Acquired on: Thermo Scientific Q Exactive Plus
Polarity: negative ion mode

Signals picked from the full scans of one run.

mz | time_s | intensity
422.3123 | 731 | 2.8e5
537.2157 | 731 | 1.3e5
533.3119 | 731 | 1.3e5
651.1927 | 731 | 9.7e4
552.3307 | 731 | 9.5e4
326.1762 | 732 | 5.5e5
311.1864 | 732 | 3.6e5
536.3585 | 732 | 1.4e5
353.2333 | 732 | 1.3e5
451.2700 | 733 | 9.6e5
442.0716 | 733 | 4.7e5
413.2544 | 733 | 4.6e5
313.0716 | 733 | 4.6e5
464.0921 | 733 | 3.8e5
553.3200 | 733 | 2.1e5
421.2595 | 733 | 1.9e5
84.0076 | 733 | 1.3e5
438.0991 | 733 | 1.2e5
799.5954 | 733 | 1.1e5
493.0688 | 733 | 1.1e5
353.0827 | 734 | 9.4e5
483.2962 | 734 | 8.6e5
837.5974 | 734 | 8.6e5
443.2564 | 734 | 7.3e5
405.2643 | 734 | 6.8e5
467.3011 | 734 | 5.9e5
416.1979 | 734 | 3.9e5
553.2103 | 734 | 3.6e5
593.1294 | 734 | 3.0e5
507.2045 | 734 | 3.0e5
481.2802 | 734 | 3.0e5
187.1339 | 734 | 2.4e5
1125.5548 | 734 | 2.3e5
563.2678 | 734 | 1.9e5
525.3066 | 734 | 1.8e5
495.2421 | 734 | 1.7e5
514.2778 | 734 | 1.7e5
529.3384 | 734 | 1.4e5
557.3698 | 734 | 1.3e5
551.3042 | 734 | 1.3e5
543.2550 | 734 | 1.2e5
375.1845 | 734 | 1.1e5
409.2596 | 734 | 1.1e5
363.2207 | 734 | 1.1e5
461.2543 | 734 | 1.1e5
505.2804 | 734 | 1.0e5
560.3262 | 734 | 1.0e5
524.2984 | 734 | 9.2e4
395.2088 | 734 | 8.9e4
439.2702 | 734 | 5.7e5
479.3011 | 734 | 4.7e5
449.3268 | 734 | 3.7e5
495.2964 | 734 | 1.7e5
96.9599 | 734 | 1.1e5
96.9585 | 734 | 9.9e4
581.3696 | 734 | 9.8e4
499.2005 | 735 | 3.5e5
443.3016 | 735 | 3.4e5
521.2190 | 735 | 2.7e5
377.2330 | 735 | 1.5e5
465.2311 | 735 | 1.2e5
400.2497 | 735 | 1.0e5
399.2751 | 736 | 3.7e5
379.2125 | 736 | 2.1e5
417.0530 | 736 | 2.0e5
318.2074 | 736 | 1.9e5
555.3353 | 736 | 1.0e5
417.2015 | 736 | 1.0e5
466.2889 | 736 | 9.2e4
637.1561 | 737 | 6.4e5
443.0985 | 737 | 1.5e5
285.2072 | 737 | 1.5e5
345.1708 | 737 | 1.4e5
283.0613 | 737 | 4.0e5
497.2585 | 737 | 2.1e5
511.2371 | 737 | 8.7e4
371.0773 | 738 | 9.3e5
499.3099 | 738 | 7.9e5
146.9659 | 738 | 6.9e5
257.1760 | 738 | 2.6e5
431.1710 | 738 | 1.5e5
465.2856 | 738 | 3.7e5
537.3435 | 738 | 3.6e5
557.3148 | 738 | 3.1e5
383.2439 | 738 | 9.9e4
537.3253 | 739 | 6.6e5
476.3012 | 739 | 6.2e5
465.3042 | 739 | 6.2e5
389.2003 | 739 | 4.7e5
537.2156 | 739 | 4.5e5
536.3586 | 739 | 2.7e5
799.5957 | 739 | 2.6e5
529.2838 | 739 | 2.3e5
508.3027 | 739 | 1.3e5
269.1760 | 739 | 8.9e4
727.1873 | 740 | 5.2e5
449.3270 | 740 | 3.7e5
589.3028 | 740 | 3.4e5
463.2701 | 740 | 2.6e5
385.3071 | 740 | 2.4e5
353.0829 | 740 | 2.1e5
509.2935 | 740 | 1.4e5
571.0853 | 741 | 3.2e5
313.2385 | 741 | 3.1e5
360.2754 | 741 | 1.8e5
470.3207 | 741 | 1.5e5
328.1918 | 742 | 2.8e5
451.2160 | 742 | 1.6e5
325.2021 | 742 | 1.2e5
583.2922 | 742 | 9.6e4
539.3590 | 742 | 7.0e5
467.2472 | 742 | 6.4e5
447.2750 | 742 | 1.1e5
485.3123 | 743 | 4.0e5
455.2472 | 743 | 3.7e5
320.1901 | 743 | 1.2e5
542.3785 | 743 | 1.1e5
478.3251 | 743 | 1.0e5
404.2473 | 743 | 9.4e4
231.9316 | 744 | 9.2e5
1185.4790 | 744 | 5.0e5
379.0761 | 744 | 4.9e5
447.0833 | 744 | 3.8e5
637.1558 | 744 | 3.8e5
491.3015 | 744 | 2.8e5
661.1171 | 744 | 2.5e5
97.4391 | 744 | 2.3e5
378.1922 | 744 | 1.9e5
187.9418 | 744 | 1.9e5
442.0716 | 744 | 1.4e5
232.9314 | 744 | 1.0e5
356.1715 | 744 | 9.3e4
509.3117 | 744 | 7.5e5
267.1238 | 744 | 6.8e5
469.3172 | 744 | 5.4e5
335.2227 | 744 | 4.7e5
691.2430 | 744 | 4.1e5
257.1759 | 744 | 3.1e5
627.2950 | 744 | 2.9e5
393.2282 | 744 | 2.8e5
507.2963 | 744 | 2.5e5
637.3239 | 744 | 2.5e5
499.3535 | 744 | 2.3e5
1043.7093 | 744 | 2.3e5
599.3204 | 744 | 2.0e5
535.3279 | 744 | 1.7e5
427.2703 | 744 | 1.1e5
429.2312 | 744 | 1.1e5
698.3165 | 744 | 9.2e4
565.3374 | 744 | 9.1e4
695.1610 | 744 | 8.9e4
493.3172 | 745 | 6.3e5
423.2752 | 745 | 3.7e5
541.3751 | 745 | 2.8e5
495.2787 | 745 | 2.7e5
1079.4184 | 745 | 1.5e5
583.3852 | 745 | 1.3e5
377.2002 | 745 | 1.3e5
633.4016 | 745 | 1.2e5
681.2880 | 745 | 8.9e4
385.2596 | 745 | 8.9e4
523.3097 | 746 | 7.5e5
506.0842 | 746 | 6.6e5
727.1875 | 746 | 3.6e5
771.2364 | 746 | 3.3e5
520.3644 | 746 | 2.9e5
815.2636 | 746 | 2.9e5
859.3163 | 746 | 2.5e5
947.3554 | 746 | 2.5e5
903.3453 | 746 | 2.1e5
528.1051 | 746 | 2.0e5
991.3834 | 746 | 1.7e5
411.2154 | 746 | 1.5e5
463.3064 | 746 | 1.5e5
487.3270 | 746 | 1.5e5
533.3485 | 747 | 5.9e5
487.3433 | 747 | 4.0e5
513.2899 | 747 | 2.8e5
651.1348 | 747 | 1.0e5
305.1759 | 748 | 4.5e5
351.1814 | 748 | 2.5e5
191.1078 | 748 | 2.3e5
476.3381 | 748 | 1.3e5
233.1035 | 748 | 1.2e5
355.2967 | 748 | 2.3e5
445.3173 | 748 | 2.0e5
480.0911 | 748 | 1.5e5
507.3328 | 748 | 1.1e5
502.1121 | 748 | 1.1e5
311.2229 | 749 | 7.8e5
487.2371 | 749 | 5.8e5
330.2075 | 749 | 4.9e5
481.2628 | 749 | 2.7e5
513.3258 | 749 | 2.2e5
523.3278 | 749 | 1.7e5
538.3479 | 749 | 1.7e5
287.2229 | 749 | 1.2e5
554.3484 | 750 | 6.3e5
481.3169 | 750 | 5.3e5
411.2753 | 750 | 9.4e4
